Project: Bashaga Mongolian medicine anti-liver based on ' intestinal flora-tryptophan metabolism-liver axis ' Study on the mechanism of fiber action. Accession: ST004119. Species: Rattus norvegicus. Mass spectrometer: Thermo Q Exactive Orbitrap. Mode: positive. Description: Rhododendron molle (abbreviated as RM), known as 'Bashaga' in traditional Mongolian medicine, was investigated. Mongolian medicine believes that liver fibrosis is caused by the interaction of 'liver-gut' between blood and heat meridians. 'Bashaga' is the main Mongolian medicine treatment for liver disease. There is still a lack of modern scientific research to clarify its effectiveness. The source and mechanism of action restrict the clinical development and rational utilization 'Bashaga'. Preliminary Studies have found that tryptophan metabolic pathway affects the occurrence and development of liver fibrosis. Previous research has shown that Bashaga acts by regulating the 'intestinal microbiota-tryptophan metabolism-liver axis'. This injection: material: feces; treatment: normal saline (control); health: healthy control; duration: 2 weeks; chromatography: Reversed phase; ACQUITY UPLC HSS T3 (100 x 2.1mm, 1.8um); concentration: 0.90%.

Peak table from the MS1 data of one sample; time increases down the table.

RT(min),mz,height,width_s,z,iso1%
2.50,121.0653,4.5e5,8,-,-
2.50,157.0975,4.4e5,15,-,-
2.50,294.2181,4.2e5,8,-,-
2.50,334.1610,4.0e5,10,-,-
2.50,317.1713,3.8e5,12,-,-
2.50,148.0607,3.8e5,18,-,-
2.50,284.1498,3.7e5,32,-,-
2.50,298.1289,3.4e5,13,-,-
2.50,232.1295,3.4e5,14,-,-
2.50,255.0977,3.3e5,12,-,-
2.50,266.1502,3.3e5,27,-,-
2.50,167.0821,3.2e5,21,-,-
2.50,198.0877,2.9e5,14,-,-
2.50,170.1178,2.8e5,10,-,-
2.50,192.1022,2.8e5,34,-,-
2.50,139.0393,2.3e5,25,-,-
2.54,224.1285,2.0e6,8,-,-
2.54,225.1238,1.7e6,23,-,-
2.54,212.1033,1.7e6,13,-,-
2.54,167.1183,1.7e6,8,-,-
2.54,229.1188,1.6e6,15,-,-
2.54,221.1288,1.5e6,8,-,-
2.54,144.0659,1.5e6,19,-,-
2.54,246.1451,1.4e6,13,-,-
2.54,137.1076,1.4e6,10,-,-
2.54,300.1922,1.4e6,8,-,-
2.54,190.1441,1.3e6,8,-,-
2.54,262.1113,1.2e6,10,-,-
2.54,285.1449,1.2e6,17,-,-
2.54,313.1763,1.2e6,23,-,-
2.54,218.1391,1.2e6,13,-,-
2.54,298.1765,1.1e6,13,-,-
2.54,256.1294,1.0e6,17,-,-
2.54,198.0765,8.3e5,15,-,-
2.54,270.1341,8.2e5,13,-,-
2.54,287.1242,8.0e5,15,-,-
2.54,142.0866,7.7e5,13,-,-
2.54,296.1610,7.7e5,12,-,-
2.54,213.1349,7.4e5,8,-,-
2.54,271.1293,7.1e5,21,-,-
